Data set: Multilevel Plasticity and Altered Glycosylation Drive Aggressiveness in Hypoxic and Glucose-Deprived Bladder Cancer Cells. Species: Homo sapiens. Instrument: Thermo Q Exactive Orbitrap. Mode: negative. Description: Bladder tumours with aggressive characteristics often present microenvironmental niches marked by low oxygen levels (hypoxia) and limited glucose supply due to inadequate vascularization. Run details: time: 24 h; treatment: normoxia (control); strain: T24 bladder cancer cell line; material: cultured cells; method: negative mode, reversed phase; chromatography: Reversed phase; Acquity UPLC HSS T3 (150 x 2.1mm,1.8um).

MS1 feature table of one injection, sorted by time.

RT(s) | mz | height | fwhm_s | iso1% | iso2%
258 | 272.960 | 6.8e4 | 16 | - | -
258 | 152.894 | 6.4e4 | 35 | - | -
258 | 184.934 | 5.8e4 | 9 | - | -
259 | 385.846 | 2.4e5 | 258 | - | -
260 | 310.895 | 9.7e4 | 232 | - | -
260 | 307.938 | 7.6e4 | 51 | - | -
262 | 183.005 | 6.9e5 | 13 | - | -
262 | 187.869 | 7.6e4 | 50 | - | -
262 | 207.976 | 6.6e4 | 18 | - | -
263 | 372.135 | 5.0e5 | 7 | - | -
263 | 388.108 | 4.0e5 | 7 | - | -
263 | 310.165 | 3.3e5 | 8 | - | -
263 | 278.154 | 2.7e5 | 7 | - | -
263 | 326.130 | 2.2e5 | 7 | - | -
263 | 348.162 | 2.0e5 | 7 | - | -
263 | 332.073 | 2.0e5 | 7 | - | -
263 | 472.060 | 1.9e5 | 7 | - | -
263 | 289.797 | 1.6e5 | 177 | - | -
263 | 359.092 | 1.5e5 | 5 | - | -
263 | 169.907 | 7.3e4 | 18 | - | -
263 | 296.949 | 7.0e4 | 18 | - | -
264 | 456.239 | 3.3e5 | 7 | - | -
264 | 193.050 | 1.0e5 | 7 | - | -
265 | 317.034 | 3.4e5 | 8 | - | -
265 | 301.062 | 2.0e5 | 8 | - | -
265 | 438.823 | 1.0e5 | 192 | - | -
265 | 294.983 | 9.4e4 | 5 | - | -
265 | 187.929 | 7.5e4 | 26 | - | -
265 | 214.964 | 7.3e4 | 14 | - | -
265 | 285.909 | 7.3e4 | 8 | - | -
265 | 238.859 | 7.2e4 | 46 | - | -
265 | 324.792 | 6.3e4 | 27 | - | -
265 | 246.927 | 5.8e4 | 9 | - | -
265 | 166.051 | 5.5e4 | 12 | - | -
267 | 178.916 | 4.5e5 | 248 | - | -
267 | 178.924 | 1.0e5 | 137 | - | -
267 | 120.898 | 9.2e4 | 217 | - | -
267 | 215.010 | 9.1e4 | 406 | - | -
268 | 173.118 | 5.6e5 | 8 | - | -
268 | 176.961 | 1.5e5 | 39 | - | -
268 | 178.971 | 1.0e5 | 31 | - | -
268 | 201.113 | 9.7e4 | 23 | - | -
268 | 305.083 | 8.9e4 | 5 | - | -
268 | 194.990 | 8.5e4 | 68 | - | -
268 | 122.032 | 7.8e4 | 60 | - | -
268 | 297.932 | 6.5e4 | 34 | - | -
268 | 316.826 | 5.9e4 | 7 | - | -
269 | 329.235 | 1.2e5 | 7 | - | -
269 | 175.017 | 8.0e4 | 152 | - | -
269 | 318.908 | 7.6e4 | 35 | - | -
271 | 105.935 | 2.2e5 | 293 | - | -
271 | 357.063 | 1.9e5 | 8 | - | -
271 | 353.850 | 1.3e5 | 209 | - | -
271 | 227.129 | 9.1e4 | 9 | - | -
271 | 148.942 | 7.8e4 | 39 | - | -
271 | 199.894 | 6.9e4 | 34 | - | -
271 | 308.935 | 6.2e4 | 7 | - | -
272 | 324.858 | 1.8e5 | 201 | - | -
272 | 309.868 | 8.6e4 | 9 | - | -
272 | 159.982 | 8.3e4 | 59 | - | -
272 | 308.886 | 6.9e4 | 56 | - | -
272 | 75.008 | 6.9e4 | 37 | - | -
272 | 310.903 | 6.6e4 | 10 | - | -
272 | 338.842 | 6.2e4 | 9 | - | -
273 | 322.892 | 8.6e4 | 59 | - | -
273 | 154.974 | 6.1e4 | 25 | - | -
275 | 152.035 | 6.3e5 | 9 | - | -
275 | 413.304 | 2.6e5 | 8 | - | -
275 | 323.860 | 1.1e5 | 171 | - | -
275 | 290.935 | 9.6e4 | 129 | - | -
275 | 137.035 | 7.2e4 | 39 | - | -
275 | 149.913 | 5.7e4 | 8 | - | -
276 | 310.859 | 6.7e5 | 205 | - | -
276 | 188.933 | 5.6e5 | 298 | - | -
276 | 491.121 | 3.7e5 | 8 | 22 | -
276 | 230.987 | 7.9e4 | 7 | - | -
276 | 119.938 | 6.8e4 | 9 | - | -
276 | 285.910 | 6.0e4 | 9 | - | -
276 | 218.882 | 6.0e4 | 10 | - | -
276 | 192.910 | 6.0e4 | 22 | - | -
276 | 389.893 | 5.5e4 | 13 | - | -
277 | 176.962 | 1.8e5 | 20 | - | -
277 | 465.821 | 1.8e5 | 183 | - | -
277 | 314.829 | 1.4e5 | 146 | - | -
277 | 214.891 | 9.1e4 | 12 | - | -
277 | 117.055 | 8.2e4 | 359 | - | -
277 | 424.785 | 7.4e4 | 10 | - | -
277 | 80.974 | 6.6e4 | 10 | - | -
277 | 326.844 | 6.1e4 | 24 | - | -
279 | 318.892 | 1.9e5 | 266 | - | -
279 | 244.138 | 1.1e5 | 7 | - | -
279 | 467.836 | 1.0e5 | 149 | - | -
279 | 249.870 | 6.5e4 | 20 | - | -
279 | 328.837 | 6.1e4 | 7 | - | -
280 | 174.894 | 8.7e4 | 54 | - | -
280 | 538.749 | 8.0e4 | 56 | - | -
280 | 341.837 | 6.7e4 | 18 | - | -
280 | 229.964 | 6.6e4 | 12 | - | -
280 | 94.004 | 6.3e4 | 14 | - | -
280 | 283.265 | 5.4e4 | 9 | - | -
